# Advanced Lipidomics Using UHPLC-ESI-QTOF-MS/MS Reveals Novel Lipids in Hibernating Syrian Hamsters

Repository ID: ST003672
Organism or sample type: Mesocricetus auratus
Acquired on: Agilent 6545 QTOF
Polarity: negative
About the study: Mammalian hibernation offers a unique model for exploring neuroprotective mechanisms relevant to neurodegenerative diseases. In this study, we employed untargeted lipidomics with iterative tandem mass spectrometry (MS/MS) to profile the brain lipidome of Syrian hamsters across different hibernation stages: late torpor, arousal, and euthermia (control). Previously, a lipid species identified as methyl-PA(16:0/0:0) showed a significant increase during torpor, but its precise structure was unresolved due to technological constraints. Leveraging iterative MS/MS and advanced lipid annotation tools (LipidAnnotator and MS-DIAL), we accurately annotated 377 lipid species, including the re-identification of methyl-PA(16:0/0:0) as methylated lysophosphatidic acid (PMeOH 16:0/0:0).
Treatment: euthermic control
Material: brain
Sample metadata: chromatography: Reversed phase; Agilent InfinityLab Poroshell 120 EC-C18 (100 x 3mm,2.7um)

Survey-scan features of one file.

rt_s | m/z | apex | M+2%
678 | 1316.086 | 7.3e3 | 41
678 | 904.742 | 4.6e3 | 24
678 | 525.467 | 2.6e3 | -
678 | 835.542 | 2.1e3 | -
678 | 621.474 | 1.6e3 | -
678 | 648.497 | 1.3e3 | -
678 | 663.569 | 1.4e3 | -
678 | 1524.076 | 1.2e3 | 50
678 | 848.528 | 1.1e3 | -
679 | 696.486 | 7.8e3 | 17
679 | 870.758 | 5.5e3 | 28
679 | 158.974 | 4.2e3 | -
679 | 996.552 | 3.9e3 | 25
679 | 1150.084 | 2.6e3 | 37
679 | 626.316 | 1.8e3 | -
679 | 650.301 | 1.7e3 | -
679 | 784.503 | 1.7e3 | -
679 | 628.320 | 1.4e3 | -
679 | 620.897 | 1.2e3 | -
679 | 908.640 | 1.1e3 | -
679 | 692.598 | 1.1e3 | -
679 | 648.567 | 6.6e3 | -
679 | 644.461 | 5.1e3 | 93
679 | 127.054 | 5.1e3 | -
679 | 584.541 | 4.4e3 | -
679 | 130.943 | 2.7e3 | -
679 | 592.528 | 2.6e3 | -
679 | 654.566 | 2.6e3 | 26
679 | 646.503 | 2.1e3 | -
679 | 780.556 | 2.0e3 | -
679 | 1078.555 | 1.8e3 | -
679 | 607.541 | 1.7e3 | -
679 | 684.523 | 1.7e3 | -
679 | 638.571 | 1.7e3 | -
679 | 640.552 | 1.4e3 | -
679 | 846.791 | 1.3e3 | -
679 | 632.542 | 1.2e3 | -
679 | 591.532 | 1.0e3 | -
679 | 620.964 | 9.9e2 | -
679 | 668.546 | 9.8e2 | -
680 | 664.567 | 6.0e3 | 14
680 | 696.577 | 2.3e3 | -
680 | 608.558 | 2.1e3 | -
680 | 664.516 | 1.3e3 | -
680 | 568.298 | 1.1e3 | -
680 | 644.506 | 1.0e3 | -
680 | 609.547 | 9.8e2 | -
680 | 666.511 | 1.3e3 | -
680 | 638.536 | 1.2e3 | -
681 | 126.057 | 1.5e3 | -
681 | 593.530 | 1.0e3 | -
681 | 1063.651 | 1.8e3 | -
681 | 916.653 | 1.1e3 | -
682 | 981.649 | 5.3e3 | 18
682 | 802.640 | 1.4e3 | -
682 | 656.548 | 1.1e3 | -
682 | 697.580 | 9.6e2 | -
682 | 635.504 | 1.2e3 | -
683 | 305.022 | 1.2e3 | -
683 | 651.476 | 1.2e3 | -
683 | 131.034 | 9.7e2 | -
683 | 622.541 | 2.3e3 | -
683 | 859.561 | 1.7e3 | -
683 | 924.590 | 1.2e3 | -
684 | 1066.615 | 5.6e3 | 18
684 | 1582.198 | 2.0e3 | 52
684 | 878.565 | 1.6e3 | 58
684 | 861.484 | 1.2e3 | -
684 | 983.017 | 2.2e3 | -
684 | 1148.618 | 2.1e3 | -
684 | 925.661 | 1.7e3 | -
684 | 798.564 | 1.5e3 | -
684 | 757.499 | 1.3e3 | -
684 | 746.569 | 1.1e3 | -
684 | 918.584 | 9.6e2 | -
685 | 843.657 | 7.2e3 | 17
685 | 894.633 | 7.1e3 | -
685 | 906.587 | 1.0e3 | -
685 | 978.641 | 2.7e3 | -
686 | 832.606 | 8.2e3 | 40
686 | 938.653 | 4.7e3 | -
686 | 667.599 | 4.3e3 | -
686 | 910.623 | 2.5e3 | -
686 | 888.651 | 1.5e3 | -
687 | 885.641 | 5.4e3 | 22
687 | 838.556 | 4.1e3 | -
687 | 908.659 | 1.9e3 | -
687 | 1046.672 | 1.4e3 | -
687 | 858.623 | 8.3e3 | -
687 | 964.669 | 5.4e3 | 19
687 | 936.638 | 2.6e3 | -
687 | 1608.213 | 1.5e3 | 55
688 | 803.581 | 1.6e3 | -
688 | 886.579 | 1.3e3 | -
688 | 661.523 | 9.7e2 | -
688 | 868.612 | 5.4e3 | 27
688 | 656.582 | 3.7e3 | -
688 | 1093.633 | 3.2e3 | -
688 | 914.603 | 9.7e2 | -
689 | 819.621 | 2.1e3 | -
